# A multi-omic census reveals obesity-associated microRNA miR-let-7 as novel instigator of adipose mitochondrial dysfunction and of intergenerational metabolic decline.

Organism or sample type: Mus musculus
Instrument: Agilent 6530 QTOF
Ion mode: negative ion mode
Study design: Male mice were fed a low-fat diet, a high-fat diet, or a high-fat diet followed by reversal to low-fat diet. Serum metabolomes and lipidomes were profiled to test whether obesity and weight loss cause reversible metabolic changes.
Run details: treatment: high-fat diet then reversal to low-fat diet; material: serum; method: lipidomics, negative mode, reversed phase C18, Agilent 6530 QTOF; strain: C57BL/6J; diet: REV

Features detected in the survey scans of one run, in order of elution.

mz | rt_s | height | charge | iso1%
321.005 | 366 | 1.3e3 | - | -
855.627 | 366 | 1.2e3 | - | -
798.642 | 366 | 2.1e3 | 1 | 58
762.543 | 366 | 1.9e3 | 1 | 59
610.541 | 366 | 1.3e3 | - | -
940.630 | 367 | 1.5e3 | 1 | 58
155.005 | 368 | 2.5e3 | - | -
565.450 | 369 | 2.5e3 | 1 | 46
816.571 | 369 | 2.5e3 | - | -
309.182 | 369 | 1.6e3 | - | -
254.226 | 369 | 1.1e3 | - | -
212.103 | 369 | 1.5e3 | - | -
874.593 | 369 | 1.3e3 | - | -
288.030 | 369 | 1.2e3 | - | -
580.398 | 369 | 1.1e3 | - | -
431.186 | 369 | 1.1e3 | - | -
793.561 | 370 | 2.2e3 | - | -
901.607 | 370 | 1.4e3 | - | -
563.456 | 370 | 1.3e3 | - | -
105.021 | 370 | 1.2e3 | - | -
595.542 | 371 | 1.6e3 | - | -
784.550 | 371 | 1.3e3 | - | -
292.037 | 371 | 1.2e3 | - | -
876.625 | 371 | 2.5e3 | 1 | 58
832.602 | 371 | 2.4e3 | 1 | 54
906.629 | 371 | 2.1e3 | 1 | 64
1012.631 | 371 | 1.7e3 | - | -
931.629 | 371 | 1.5e3 | - | -
1634.219 | 371 | 1.4e3 | 1 | 92
171.137 | 372 | 1.6e3 | - | -
1092.631 | 372 | 2.9e3 | - | -
822.586 | 372 | 2.5e3 | 1 | 58
900.601 | 372 | 2.5e3 | - | -
904.585 | 372 | 1.1e3 | - | -
976.625 | 373 | 2.9e3 | - | -
1004.611 | 373 | 2.7e3 | 1 | 66
203.032 | 373 | 1.2e3 | - | -
1634.229 | 373 | 1.4e3 | - | -
135.033 | 373 | 1.1e3 | - | -
1086.616 | 374 | 2.2e3 | 1 | 60
769.560 | 374 | 2.1e3 | - | -
186.043 | 374 | 1.4e3 | - | -
830.629 | 374 | 2.2e3 | - | -
1093.634 | 374 | 1.8e3 | - | -
466.313 | 374 | 1.5e3 | - | -
253.035 | 375 | 1.9e3 | - | -
101.005 | 375 | 1.8e3 | - | -
1033.675 | 375 | 1.4e3 | - | -
365.035 | 375 | 1.2e3 | - | -
828.645 | 375 | 1.1e3 | 1 | 74
951.675 | 375 | 3.3e3 | - | -
179.060 | 375 | 2.0e3 | - | -
1168.616 | 375 | 1.5e3 | - | -
971.617 | 375 | 1.1e3 | - | -
269.244 | 376 | 1.5e3 | - | -
1174.632 | 376 | 1.3e3 | 1 | 62
225.014 | 376 | 1.7e3 | - | -
195.086 | 376 | 1.6e3 | - | -
113.103 | 376 | 1.3e3 | - | -
269.094 | 377 | 2.2e3 | - | -
1034.641 | 377 | 2.1e3 | - | -
796.624 | 377 | 1.5e3 | 1 | 61
223.143 | 377 | 1.9e3 | - | -
836.620 | 377 | 1.6e3 | 1 | 59
852.629 | 377 | 1.2e3 | - | -
878.627 | 378 | 2.7e3 | 1 | 59
457.000 | 378 | 1.2e3 | - | -
285.184 | 378 | 2.5e3 | - | -
269.249 | 378 | 1.9e3 | - | -
121.034 | 378 | 1.8e3 | - | -
800.623 | 378 | 1.6e3 | 1 | 48
475.214 | 378 | 1.4e3 | - | -
335.037 | 379 | 1.8e3 | - | -
171.138 | 379 | 1.2e3 | - | -
383.178 | 379 | 1.1e3 | - | -
790.595 | 379 | 3.3e3 | 1 | 57
309.178 | 379 | 1.8e3 | - | -
247.172 | 379 | 1.6e3 | - | -
463.378 | 379 | 1.5e3 | - | -
786.646 | 379 | 1.3e3 | 1 | 65
466.316 | 379 | 1.2e3 | - | -
359.004 | 379 | 1.1e3 | - | -
936.628 | 379 | 1.1e3 | - | -
824.636 | 380 | 1.6e3 | - | -
219.010 | 380 | 1.4e3 | - | -
247.176 | 381 | 1.3e3 | - | -
808.549 | 381 | 2.8e3 | 1 | 58
939.666 | 381 | 1.6e3 | - | -
297.088 | 381 | 1.2e3 | - | -
499.176 | 382 | 1.4e3 | - | -
744.555 | 382 | 3.0e3 | 1 | 64
481.428 | 382 | 2.2e3 | - | -
886.552 | 382 | 1.7e3 | 1 | 50
827.642 | 383 | 1.8e3 | - | -
910.534 | 383 | 1.1e3 | - | -
1020.556 | 383 | 2.6e3 | 1 | 51
352.219 | 383 | 1.6e3 | - | -
1014.548 | 383 | 1.3e3 | - | -
253.141 | 383 | 1.2e3 | - | -
1116.661 | 383 | 1.1e3 | - | -
353.211 | 384 | 1.7e3 | - | -
826.639 | 384 | 3.0e3 | - | -
900.671 | 384 | 2.4e3 | 1 | 65
939.557 | 384 | 2.1e3 | - | -
884.636 | 384 | 1.4e3 | 1 | 74
1532.182 | 384 | 1.4e3 | 1 | 103
1078.558 | 384 | 1.3e3 | - | -
875.647 | 384 | 1.3e3 | - | -
812.658 | 384 | 1.2e3 | - | -
1556.182 | 384 | 1.1e3 | 1 | 115
914.556 | 385 | 3.2e3 | - | -
862.636 | 385 | 2.8e3 | 1 | 61
996.555 | 385 | 2.6e3 | 1 | 57
121.033 | 385 | 1.9e3 | - | -
1092.659 | 385 | 1.2e3 | - | -
810.565 | 385 | 3.2e3 | - | -
915.571 | 385 | 1.8e3 | - | -
463.382 | 385 | 1.3e3 | - | -
353.206 | 385 | 1.3e3 | - | -
990.542 | 385 | 1.3e3 | 1 | 46
652.586 | 385 | 1.2e3 | 1 | 56
892.591 | 386 | 1.5e3 | 1 | 59
223.184 | 386 | 1.1e3 | - | -
545.458 | 386 | 2.6e3 | - | -
300.014 | 386 | 1.9e3 | - | -
531.448 | 386 | 1.4e3 | - | -
930.643 | 386 | 1.4e3 | - | -
311.172 | 386 | 1.3e3 | - | -
284.271 | 386 | 1.3e3 | - | -
291.202 | 387 | 2.9e3 | - | -
277.187 | 387 | 2.7e3 | - | -
811.569 | 387 | 1.5e3 | - | -
852.634 | 387 | 1.4e3 | 1 | 72
1104.576 | 387 | 1.4e3 | - | -
1022.573 | 387 | 2.8e3 | 1 | 54
241.220 | 387 | 1.8e3 | - | -
401.141 | 387 | 1.3e3 | - | -
1016.554 | 387 | 1.3e3 | 1 | 59
974.576 | 387 | 1.1e3 | - | -
113.074 | 388 | 2.2e3 | - | -
283.041 | 388 | 1.6e3 | - | -
376.105 | 388 | 1.5e3 | - | -
998.568 | 388 | 1.9e3 | 1 | 56
288.017 | 388 | 1.6e3 | - | -
1118.659 | 388 | 1.6e3 | - | -
381.299 | 388 | 1.1e3 | - | -
297.248 | 388 | 1.1e3 | - | -
916.573 | 389 | 2.6e3 | 1 | 54
600.512 | 389 | 1.6e3 | - | -
319.234 | 389 | 1.5e3 | - | -
860.616 | 389 | 2.4e3 | 1 | 48
800.563 | 390 | 2.6e3 | 1 | 65
282.255 | 390 | 2.3e3 | - | -
858.670 | 390 | 3.0e3 | - | -
1036.644 | 390 | 2.3e3 | 1 | 71
325.187 | 390 | 1.1e3 | - | -
956.658 | 391 | 2.1e3 | - | -
421.159 | 391 | 1.7e3 | - | -
667.598 | 391 | 1.4e3 | 1 | 68
1119.658 | 391 | 1.1e3 | - | -
878.649 | 391 | 2.2e3 | 1 | 58
101.023 | 391 | 1.3e3 | - | -
1002.639 | 391 | 1.1e3 | - | -
860.632 | 392 | 3.3e3 | 1 | 58
746.551 | 392 | 1.6e3 | 1 | 63
195.089 | 392 | 1.5e3 | - | -
202.035 | 392 | 1.2e3 | - | -
417.041 | 392 | 1.1e3 | - | -
421.164 | 392 | 1.8e3 | - | -
926.655 | 392 | 1.2e3 | - | -
482.154 | 392 | 1.1e3 | - | -
978.644 | 393 | 2.5e3 | 1 | 68
1060.642 | 393 | 1.2e3 | - | -
563.468 | 393 | 1.6e3 | - | -
932.693 | 393 | 1.2e3 | - | -
101.006 | 394 | 2.0e3 | - | -
802.577 | 394 | 1.8e3 | 1 | 59
353.207 | 394 | 1.4e3 | - | -
591.463 | 394 | 1.2e3 | - | -
822.620 | 394 | 1.1e3 | - | -
823.632 | 395 | 1.1e3 | - | -
172.038 | 395 | 1.1e3 | - | -
581.429 | 395 | 2.0e3 | - | -
1003.659 | 395 | 1.7e3 | 1 | 84
240.100 | 395 | 1.2e3 | - | -
421.158 | 396 | 1.5e3 | - | -
771.638 | 396 | 2.4e3 | 1 | 49
1091.683 | 396 | 2.0e3 | 1 | 74
1085.667 | 396 | 1.5e3 | 1 | 68
822.630 | 396 | 1.3e3 | - | -
833.637 | 396 | 1.2e3 | - | -
288.024 | 397 | 2.1e3 | - | -
223.144 | 397 | 2.0e3 | - | -
888.660 | 397 | 1.6e3 | - | -
852.652 | 397 | 1.5e3 | 1 | 52
1173.682 | 397 | 1.3e3 | 1 | 75
297.089 | 397 | 1.2e3 | - | -
704.556 | 398 | 1.8e3 | 1 | 58
821.629 | 398 | 1.6e3 | - | -
926.678 | 398 | 1.6e3 | - | -
